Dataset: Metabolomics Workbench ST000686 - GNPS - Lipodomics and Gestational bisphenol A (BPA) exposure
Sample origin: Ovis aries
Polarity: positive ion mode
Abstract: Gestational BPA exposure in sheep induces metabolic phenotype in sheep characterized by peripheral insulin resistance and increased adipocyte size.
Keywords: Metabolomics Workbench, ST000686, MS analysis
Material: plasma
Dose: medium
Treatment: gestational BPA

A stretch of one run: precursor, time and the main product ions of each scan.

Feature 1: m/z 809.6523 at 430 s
146.9811 ; intensité 110
184.0726 ; intensité 354
604.5388 ; intensité 179
625.5187 ; intensité 109
626.5220 ; intensité 736
749.5123 ; intensité 93
750.5160 ; intensité 999
806.9843 ; intensité 50

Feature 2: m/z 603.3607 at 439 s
279.1130 ; intensité 391
335.1806 ; intensité 999

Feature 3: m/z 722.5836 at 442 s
579.5380 ; intensité 105
580.5415 ; intensité 144
581.5456 ; intensité 999

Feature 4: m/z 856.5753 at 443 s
86.0967 ; intensité 8
184.0721 ; intensité 32
530.3647 ; intensité 12
579.5365 ; intensité 11
673.5206 ; intensité 109
673.5643 ; intensité 8
676.6257 ; intensité 13
694.6413 ; intensité 16
758.5374 ; intensité 8
759.5248 ; intensité 8
761.5115 ; intensité 14
785.6318 ; intensité 10
791.5650 ; intensité 13
797.5094 ; intensité 124
797.5486 ; intensité 10
797.6080 ; intensité 13
853.8473 ; intensité 11
856.5880 ; intensité 999

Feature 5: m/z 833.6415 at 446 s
184.0730 ; intensité 17
650.5218 ; intensité 15
650.5859 ; intensité 135
774.5125 ; intensité 14
774.5786 ; intensité 211
833.6523 ; intensité 999

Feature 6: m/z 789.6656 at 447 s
124.9992 ; intensité 53
184.0728 ; intensité 999
185.0754 ; intensité 383
525.3762 ; intensité 20
787.0815 ; intensité 88

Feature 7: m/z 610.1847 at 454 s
73.0477 ; intensité 16
147.0655 ; intensité 17
221.0834 ; intensité 87
266.9987 ; intensité 87
281.0511 ; intensité 107
285.0087 ; intensité 19
299.0623 ; intensité 20
313.2760 ; intensité 20
337.2731 ; intensité 17
339.2893 ; intensité 20
355.0706 ; intensité 529
371.1017 ; intensité 19
400.9862 ; intensité 64
415.0382 ; intensité 42
489.0536 ; intensité 21
575.5042 ; intensité 53
577.1282 ; intensité 19
610.1860 ; intensité 999

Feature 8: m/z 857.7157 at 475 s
86.0967 ; intensité 43
146.9795 ; intensité 6
184.0724 ; intensité 13
198.0860 ; intensité 19
612.6130 ; intensité 8
652.6035 ; intensité 172
674.5190 ; intensité 20
754.5519 ; intensité 13
776.5965 ; intensité 149
786.6400 ; intensité 72
798.5113 ; intensité 34
798.5818 ; intensité 11
799.6295 ; intensité 10
835.6688 ; intensité 71
854.9294 ; intensité 6
857.7133 ; intensité 999

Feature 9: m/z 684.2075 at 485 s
147.0646 ; intensité 23
207.0306 ; intensité 18
221.0840 ; intensité 45
225.0427 ; intensité 10
266.9986 ; intensité 21
281.0507 ; intensité 41
295.1020 ; intensité 15
299.0596 ; intensité 10
341.0178 ; intensité 193
355.0699 ; intensité 155
359.0296 ; intensité 35
371.1003 ; intensité 11
400.9848 ; intensité 34
429.0879 ; intensité 353
445.1219 ; intensité 10
489.0543 ; intensité 20
666.6385 ; intensité 41
684.2037 ; intensité 999

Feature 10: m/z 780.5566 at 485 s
86.0990 ; intensité 5
146.9803 ; intensité 15
184.0729 ; intensité 23
252.2679 ; intensité 5
264.2680 ; intensité 60
282.2753 ; intensité 7
575.4988 ; intensité 39
597.4860 ; intensité 102
600.6090 ; intensité 25
618.6147 ; intensité 7
634.5880 ; intensité 5
721.4791 ; intensité 128
721.5247 ; intensité 22
721.5710 ; intensité 12
743.5594 ; intensité 19
778.0603 ; intensité 14
780.5552 ; intensité 999

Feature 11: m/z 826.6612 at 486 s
184.0724 ; intensité 37
600.6065 ; intensité 10
618.6193 ; intensité 10
629.5497 ; intensité 9
630.6182 ; intensité 12
641.6127 ; intensité 13
642.6111 ; intensité 16
643.5667 ; intensité 11
643.6089 ; intensité 41
753.5711 ; intensité 7
766.5995 ; intensité 29
767.4984 ; intensité 25
767.5540 ; intensité 29
767.6028 ; intensité 108
797.1252 ; intensité 17
812.6098 ; intensité 9
823.9570 ; intensité 7
826.6670 ; intensité 999

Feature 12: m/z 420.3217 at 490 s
136.9308 ; intensité 26
162.9467 ; intensité 201
171.1350 ; intensité 16
180.9581 ; intensité 16
184.0725 ; intensité 33
222.0197 ; intensité 36
240.0311 ; intensité 55
262.2562 ; intensité 15
264.2689 ; intensité 125
284.9762 ; intensité 23
288.1984 ; intensité 16
313.0055 ; intensité 48
315.2041 ; intensité 13
325.0403 ; intensité 53
362.3760 ; intensité 19
411.3170 ; intensité 250
411.8197 ; intensité 80
420.3201 ; intensité 999

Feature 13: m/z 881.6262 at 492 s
640.6007 ; intensité 87
764.5975 ; intensité 219
821.6530 ; intensité 13
823.6700 ; intensité 573
881.6272 ; intensité 999

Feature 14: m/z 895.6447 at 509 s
654.6171 ; intensité 58
778.6108 ; intensité 179
810.6002 ; intensité 27
837.6846 ; intensité 586
895.6442 ; intensité 999

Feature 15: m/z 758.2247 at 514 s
147.0640 ; intensité 15
184.0718 ; intensité 77
207.0310 ; intensité 12
221.0830 ; intensité 34
266.9989 ; intensité 8
281.0505 ; intensité 167
295.1025 ; intensité 10
299.0604 ; intensité 33
326.9644 ; intensité 11
341.0171 ; intensité 68
355.0698 ; intensité 59
359.0293 ; intensité 15
415.0374 ; intensité 62
429.0893 ; intensité 89
503.1085 ; intensité 123
741.1975 ; intensité 9
755.7783 ; intensité 8
758.2242 ; intensité 999

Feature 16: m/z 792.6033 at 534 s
88.1118 ; intensité 34
184.0714 ; intensité 48
323.2013 ; intensité 22
341.2097 ; intensité 30
587.5354 ; intensité 13
609.5334 ; intensité 13
709.5577 ; intensité 119
710.5569 ; intensité 63
732.5953 ; intensité 22
732.6599 ; intensité 9
733.5219 ; intensité 46
733.5813 ; intensité 17
792.6018 ; intensité 999

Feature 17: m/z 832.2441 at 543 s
184.0725 ; intensité 38
207.0313 ; intensité 11
221.0836 ; intensité 41
266.9983 ; intensité 10
281.0511 ; intensité 64
295.1036 ; intensité 10
299.0614 ; intensité 13
341.0176 ; intensité 25
355.0704 ; intensité 229
400.9862 ; intensité 7
415.0371 ; intensité 23
429.0890 ; intensité 39
503.1082 ; intensité 39
577.1285 ; intensité 22
649.5178 ; intensité 42
773.5115 ; intensité 46
815.2203 ; intensité 11
832.2433 ; intensité 999

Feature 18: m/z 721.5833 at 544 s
59.0621 ; intensité 36
59.0726 ; intensité 7
352.2001 ; intensité 10
397.2755 ; intensité 120
451.2193 ; intensité 15
580.5333 ; intensité 15
719.2547 ; intensité 15
721.5815 ; intensité 999

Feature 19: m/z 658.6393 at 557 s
360.3522 ; intensité 207
640.6293 ; intensité 999
647.5784 ; intensité 30
658.6490 ; intensité 404

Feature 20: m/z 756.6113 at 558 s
184.0734 ; intensité 23
337.2415 ; intensité 183
355.2526 ; intensité 60
397.2911 ; intensité 40
415.3052 ; intensité 11
416.3091 ; intensité 10
633.5460 ; intensité 13
696.5864 ; intensité 443
714.6070 ; intensité 10
756.6085 ; intensité 999

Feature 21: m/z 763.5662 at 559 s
184.0719 ; intensité 395
185.0748 ; intensité 70
317.1779 ; intensité 221
335.1888 ; intensité 228
344.2581 ; intensité 21
353.1993 ; intensité 74
369.3516 ; intensité 83
395.2113 ; intensité 113
509.5126 ; intensité 38
680.6238 ; intensité 48
681.6252 ; intensité 999
703.5452 ; intensité 74
703.6066 ; intensité 63
745.6234 ; intensité 22
745.7269 ; intensité 42
763.5566 ; intensité 888

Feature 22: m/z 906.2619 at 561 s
207.0310 ; intensité 8
221.0832 ; intensité 35
266.9977 ; intensité 7
281.0502 ; intensité 41
295.1023 ; intensité 14
299.0603 ; intensité 9
341.0173 ; intensité 47
355.0693 ; intensité 139
359.0282 ; intensité 10
369.1212 ; intensité 7
400.9832 ; intensité 7
415.0360 ; intensité 13
429.0884 ; intensité 202
489.0552 ; intensité 8
503.1071 ; intensité 20
651.1437 ; intensité 7
889.2369 ; intensité 14
906.2616 ; intensité 999

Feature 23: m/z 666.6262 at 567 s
147.1181 ; intensité 18
156.9642 ; intensité 8
161.1361 ; intensité 9
283.2615 ; intensité 20
309.2825 ; intensité 12
309.2900 ; intensité 27
311.2942 ; intensité 59
369.3521 ; intensité 296
370.3492 ; intensité 19
371.3622 ; intensité 117
372.3576 ; intensité 13
429.0913 ; intensité 14
607.5691 ; intensité 17
649.5878 ; intensité 56
649.6451 ; intensité 47
649.6748 ; intensité 17
666.6172 ; intensité 999

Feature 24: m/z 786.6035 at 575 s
184.0718 ; intensité 213
786.6024 ; intensité 999

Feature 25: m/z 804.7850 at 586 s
284.2944 ; intensité 30
413.2641 ; intensité 48
414.2703 ; intensité 60
504.5156 ; intensité 35
505.4272 ; intensité 29
507.4427 ; intensité 31
522.5259 ; intensité 373
533.4568 ; intensité 47
540.5355 ; intensité 124
547.4711 ; intensité 35
548.5438 ; intensité 26
561.4883 ; intensité 85
575.5033 ; intensité 124
621.4904 ; intensité 26
744.6270 ; intensité 33
745.4724 ; intensité 27
786.7725 ; intensité 148
804.7831 ; intensité 999

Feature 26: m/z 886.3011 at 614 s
563.4995 ; intensité 36
564.5124 ; intensité 65
565.5153 ; intensité 119
567.5283 ; intensité 38
571.4725 ; intensité 42
580.8309 ; intensité 60
581.8358 ; intensité 600
582.8423 ; intensité 62
587.5042 ; intensité 133
589.5175 ; intensité 118
593.5543 ; intensité 54
599.5021 ; intensité 104
601.5153 ; intensité 83
612.8868 ; intensité 64
613.8923 ; intensité 293
627.5340 ; intensité 39
869.7563 ; intensité 88
886.3018 ; intensité 999

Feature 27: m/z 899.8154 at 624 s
287.2362 ; intensité 94
339.2885 ; intensité 84
575.5062 ; intensité 482
577.5209 ; intensité 999
578.5239 ; intensité 983
579.5347 ; intensité 228
580.5387 ; intensité 325
598.4929 ; intensité 118
599.5089 ; intensité 147
600.5090 ; intensité 301
601.5227 ; intensité 528
602.5231 ; intensité 100
603.5333 ; intensité 239
612.8890 ; intensité 186
625.5243 ; intensité 102
626.5228 ; intensité 408
881.8547 ; intensité 87
882.7670 ; intensité 485

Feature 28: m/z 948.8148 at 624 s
603.5345 ; intensité 44
605.5435 ; intensité 24
620.6373 ; intensité 41
627.5341 ; intensité 138
647.4993 ; intensité 82
649.5192 ; intensité 83
651.5385 ; intensité 42
879.7480 ; intensité 58
880.7425 ; intensité 29
888.6099 ; intensité 39
907.3398 ; intensité 29
908.3436 ; intensité 29
929.7129 ; intensité 30
929.7648 ; intensité 999
930.8687 ; intensité 80
930.8942 ; intensité 38
931.7828 ; intensité 144

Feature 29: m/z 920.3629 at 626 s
611.8819 ; intensité 20
612.8884 ; intensité 32
613.8943 ; intensité 339
614.8983 ; intensité 851
615.9015 ; intensité 999
616.9037 ; intensité 50
631.8510 ; intensité 24
632.8569 ; intensité 27
917.3445 ; intensité 45

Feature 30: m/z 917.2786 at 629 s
611.8794 ; intensité 107
612.8867 ; intensité 999
613.8932 ; intensité 598
614.8952 ; intensité 51

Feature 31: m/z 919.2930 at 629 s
612.8860 ; intensité 50
613.8924 ; intensité 561
614.8961 ; intensité 999
615.8981 ; intensité 58
901.8801 ; intensité 23

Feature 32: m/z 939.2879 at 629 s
591.5369 ; intensité 12
592.5381 ; intensité 24
594.5571 ; intensité 9
613.8962 ; intensité 26
614.8970 ; intensité 37
617.5488 ; intensité 16
618.5529 ; intensité 26
639.5303 ; intensité 14
640.5357 ; intensité 19
650.8934 ; intensité 9
652.5410 ; intensité 20
683.5402 ; intensité 10
881.7598 ; intensité 19
919.2824 ; intensité 43
919.7755 ; intensité 17
922.7911 ; intensité 32
936.2692 ; intensité 11
939.2864 ; intensité 999

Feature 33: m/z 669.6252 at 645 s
135.1156 ; intensité 44
161.1300 ; intensité 47
162.1341 ; intensité 35
163.1452 ; intensité 36
203.1754 ; intensité 30
219.2060 ; intensité 24
220.2147 ; intensité 30
244.2147 ; intensité 70
245.2189 ; intensité 29
248.2526 ; intensité 25
287.2555 ; intensité 54
301.2151 ; intensité 45
369.3521 ; intensité 273
370.3559 ; intensité 836
371.3592 ; intensité 999
372.3617 ; intensité 384
652.6116 ; intensité 55
669.6260 ; intensité 571

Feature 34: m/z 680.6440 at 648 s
147.1148 ; intensité 28
161.1317 ; intensité 24
369.3524 ; intensité 128
381.3509 ; intensité 55
383.3669 ; intensité 999
607.3893 ; intensité 26
663.4545 ; intensité 66

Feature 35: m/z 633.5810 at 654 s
95.0850 ; intensité 7
109.1000 ; intensité 5
121.0992 ; intensité 6
123.1160 ; intensité 6
252.2685 ; intensité 15
253.2710 ; intensité 9
264.2679 ; intensité 144
265.2710 ; intensité 117
282.2789 ; intensité 22
283.2816 ; intensité 22
603.6255 ; intensité 19
615.6263 ; intensité 43
631.5580 ; intensité 10
633.5830 ; intensité 999

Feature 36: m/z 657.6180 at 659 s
147.1168 ; intensité 17
149.1308 ; intensité 17
161.1319 ; intensité 23
189.1612 ; intensité 9
203.1791 ; intensité 9
207.2081 ; intensité 8
219.2127 ; intensité 10
243.2086 ; intensité 15
247.2400 ; intensité 9
259.2424 ; intensité 8
287.2744 ; intensité 9
288.2682 ; intensité 9
289.2708 ; intensité 194
369.3525 ; intensité 167
370.3584 ; intensité 66
655.4808 ; intensité 8
655.5146 ; intensité 11
657.6155 ; intensité 999

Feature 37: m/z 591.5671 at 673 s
57.0722 ; intensité 9
71.0860 ; intensité 8
85.1018 ; intensité 10
97.1017 ; intensité 5
574.4034 ; intensité 10
589.6551 ; intensité 6
591.5723 ; intensité 999

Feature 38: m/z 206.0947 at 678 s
64.9285 ; intensité 95
94.0736 ; intensité 76
105.9537 ; intensité 150
122.0318 ; intensité 93
123.9429 ; intensité 63
129.9527 ; intensité 58
133.9617 ; intensité 68
146.0525 ; intensité 71
149.0226 ; intensité 357
150.0260 ; intensité 999
163.9634 ; intensité 79
164.9550 ; intensité 202
164.9649 ; intensité 123
165.0054 ; intensité 112
170.9673 ; intensité 62
171.9664 ; intensité 92
188.1162 ; intensité 85
192.9595 ; intensité 164

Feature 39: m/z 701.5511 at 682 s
184.0726 ; intensité 32
315.1917 ; intensité 5
333.2046 ; intensité 111
333.2771 ; intensité 8
563.4385 ; intensité 11
581.5474 ; intensité 12
603.5233 ; intensité 18
623.3385 ; intensité 6
641.3574 ; intensité 9
641.7100 ; intensité 6
641.8370 ; intensité 9
641.9290 ; intensité 9
660.6283 ; intensité 21
660.6523 ; intensité 7
683.5466 ; intensité 15
699.3008 ; intensité 6
701.5514 ; intensité 999

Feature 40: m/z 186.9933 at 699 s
60.0847 ; intensité 25
83.0849 ; intensité 22
85.9448 ; intensité 46
88.0226 ; intensité 100
88.1111 ; intensité 31
104.9917 ; intensité 999
109.1010 ; intensité 25
113.9392 ; intensité 30
127.0794 ; intensité 24
127.9549 ; intensité 315
145.1000 ; intensité 113
145.9660 ; intensité 60
169.9654 ; intensité 452
186.9951 ; intensité 299

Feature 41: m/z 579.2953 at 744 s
301.1411 ; intensité 999
579.2931 ; intensité 132

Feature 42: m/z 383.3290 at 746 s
301.1410 ; intensité 950
301.2113 ; intensité 58
302.1447 ; intensité 45
323.2250 ; intensité 27
383.3309 ; intensité 999
